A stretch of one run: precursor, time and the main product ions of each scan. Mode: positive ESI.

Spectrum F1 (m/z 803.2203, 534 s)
[m/z 803.219 (I 9999), m/z 233.184 (I 753), m/z 109.099 (I 529)]

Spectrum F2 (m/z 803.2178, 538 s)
[m/z 803.220 (I 9999), m/z 670.943 (I 662), m/z 239.130 (I 560), m/z 496.345 (I 536)]

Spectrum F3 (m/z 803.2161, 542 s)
[m/z 803.219 (I 9999), m/z 117.089 (I 352)]

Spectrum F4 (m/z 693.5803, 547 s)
[m/z 693.579 (I 9999), m/z 465.374 (I 4511), m/z 466.373 (I 1501), m/z 690.592 (I 1249), m/z 691.509 (I 1235), m/z 691.602 (I 1106), m/z 691.465 (I 676), m/z 193.082 (I 648), m/z 264.268 (I 621), m/z 467.373 (I 594), m/z 678.584 (I 560), m/z 190.902 (I 553), m/z 690.491 (I 539)]

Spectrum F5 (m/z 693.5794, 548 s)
[m/z 693.578 (I 9999), m/z 465.370 (I 5580), m/z 466.373 (I 2024), m/z 190.903 (I 1391), m/z 163.149 (I 836), m/z 690.628 (I 815), m/z 690.581 (I 752), m/z 441.372 (I 716), m/z 691.501 (I 674), m/z 691.563 (I 583), m/z 321.243 (I 569), m/z 105.073 (I 548), m/z 135.081 (I 548), m/z 189.164 (I 534)]

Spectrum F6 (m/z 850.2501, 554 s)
[m/z 355.070 (I 9999), m/z 371.102 (I 3232), m/z 356.071 (I 2846), m/z 223.064 (I 2766), m/z 359.030 (I 2727), m/z 299.063 (I 2147), m/z 357.068 (I 1810), m/z 429.088 (I 1809), m/z 341.019 (I 1595), m/z 281.051 (I 1504), m/z 372.102 (I 1390), m/z 285.012 (I 1274), m/z 360.026 (I 1031), m/z 267.000 (I 990)]

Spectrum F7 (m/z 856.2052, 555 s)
[m/z 856.206 (I 9999), m/z 356.073 (I 3884), m/z 357.068 (I 3845), m/z 355.070 (I 3263), m/z 223.064 (I 1670), m/z 285.009 (I 1515), m/z 358.068 (I 1485), m/z 372.100 (I 1464), m/z 371.098 (I 1360), m/z 299.063 (I 1235), m/z 373.098 (I 1213), m/z 361.030 (I 1094), m/z 341.021 (I 914), m/z 149.047 (I 855)]

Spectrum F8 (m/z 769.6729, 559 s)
[m/z 769.675 (I 9999), m/z 179.000 (I 2149), m/z 229.002 (I 1809), m/z 194.996 (I 1678), m/z 213.007 (I 1339), m/z 197.012 (I 1196), m/z 435.277 (I 1116), m/z 164.987 (I 1046), m/z 214.983 (I 846), m/z 196.979 (I 696), m/z 198.990 (I 646), m/z 210.996 (I 623), m/z 281.108 (I 550), m/z 605.514 (I 518)]

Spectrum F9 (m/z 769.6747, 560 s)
[m/z 769.672 (I 9999), m/z 179.001 (I 3112), m/z 194.996 (I 2610), m/z 229.001 (I 2198), m/z 164.986 (I 1631), m/z 197.012 (I 1443), m/z 213.008 (I 1147), m/z 180.981 (I 1116), m/z 214.985 (I 870), m/z 198.991 (I 801), m/z 281.108 (I 738), m/z 195.997 (I 707), m/z 180.003 (I 649), m/z 196.977 (I 647)]

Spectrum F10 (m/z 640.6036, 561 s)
[m/z 640.603 (I 9999), m/z 254.247 (I 2479), m/z 283.263 (I 956), m/z 255.250 (I 539), m/z 622.594 (I 491), m/z 117.090 (I 388), m/z 623.589 (I 366), m/z 311.294 (I 337), m/z 638.610 (I 298), m/z 171.016 (I 273), m/z 323.195 (I 273), m/z 624.590 (I 266)]

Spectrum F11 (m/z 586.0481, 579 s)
[m/z 558.017 (I 9999), m/z 586.047 (I 4692), m/z 475.999 (I 1490), m/z 455.984 (I 1339), m/z 559.021 (I 1300), m/z 280.264 (I 765), m/z 413.980 (I 735), m/z 393.972 (I 662), m/z 476.996 (I 618), m/z 496.003 (I 559), m/z 349.959 (I 520), m/z 308.300 (I 510), m/z 331.953 (I 417), m/z 125.992 (I 412)]

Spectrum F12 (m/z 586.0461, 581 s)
[m/z 558.016 (I 9999), m/z 586.047 (I 3347), m/z 475.994 (I 1697), m/z 559.018 (I 1058), m/z 455.988 (I 669), m/z 393.969 (I 661), m/z 310.316 (I 520), m/z 584.538 (I 462), m/z 280.258 (I 443), m/z 413.983 (I 397), m/z 583.272 (I 386), m/z 583.487 (I 386), m/z 494.003 (I 359), m/z 540.005 (I 340)]

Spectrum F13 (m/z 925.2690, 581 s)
[m/z 355.071 (I 9999), m/z 922.010 (I 5580), m/z 371.101 (I 3347), m/z 429.090 (I 2846), m/z 359.030 (I 2727), m/z 356.070 (I 1703), m/z 341.020 (I 1588), m/z 299.068 (I 1548), m/z 372.102 (I 1468), m/z 223.065 (I 1443), m/z 357.068 (I 1354), m/z 430.092 (I 1198), m/z 923.015 (I 1149), m/z 285.013 (I 1125)]

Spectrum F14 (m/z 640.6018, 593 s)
[m/z 640.604 (I 9999), m/z 254.246 (I 1809), m/z 283.264 (I 1307), m/z 637.539 (I 875), m/z 619.650 (I 640), m/z 282.315 (I 624), m/z 197.081 (I 560), m/z 255.254 (I 464), m/z 638.540 (I 459), m/z 311.305 (I 443), m/z 236.238 (I 438), m/z 237.115 (I 421), m/z 355.377 (I 421)]

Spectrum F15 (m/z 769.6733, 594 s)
[m/z 769.673 (I 9999), m/z 194.996 (I 3105), m/z 179.002 (I 3073), m/z 229.002 (I 1822), m/z 167.070 (I 1136), m/z 164.982 (I 1040), m/z 197.013 (I 1008), m/z 213.004 (I 988), m/z 435.279 (I 924), m/z 281.106 (I 911), m/z 210.990 (I 699), m/z 249.072 (I 668), m/z 198.975 (I 610), m/z 180.992 (I 552)]

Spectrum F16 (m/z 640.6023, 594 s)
[m/z 640.605 (I 9999), m/z 637.540 (I 2462), m/z 254.250 (I 2456), m/z 282.314 (I 1583), m/z 236.240 (I 851), m/z 255.250 (I 795), m/z 638.534 (I 738), m/z 619.654 (I 674), m/z 308.295 (I 667), m/z 311.300 (I 653), m/z 369.399 (I 547)]

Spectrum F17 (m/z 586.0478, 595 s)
[m/z 558.016 (I 9999), m/z 586.051 (I 3923), m/z 475.992 (I 1741), m/z 559.014 (I 1656), m/z 455.988 (I 860), m/z 331.953 (I 839), m/z 270.318 (I 828), m/z 413.974 (I 712), m/z 560.008 (I 459), m/z 393.974 (I 443)]

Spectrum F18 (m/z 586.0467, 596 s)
[m/z 558.019 (I 9999), m/z 586.045 (I 3278), m/z 475.990 (I 1138), m/z 559.023 (I 1064), m/z 413.979 (I 916), m/z 494.006 (I 713), m/z 455.993 (I 615), m/z 583.487 (I 590), m/z 270.316 (I 560), m/z 331.951 (I 498)]

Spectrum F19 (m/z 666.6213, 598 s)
[m/z 666.616 (I 9999), m/z 280.263 (I 2102), m/z 664.600 (I 1415), m/z 495.266 (I 1379), m/z 663.593 (I 1278), m/z 311.295 (I 1086), m/z 649.588 (I 979), m/z 496.269 (I 716), m/z 265.249 (I 657), m/z 342.018 (I 657), m/z 163.146 (I 633), m/z 551.327 (I 603), m/z 648.624 (I 597), m/z 663.471 (I 597)]
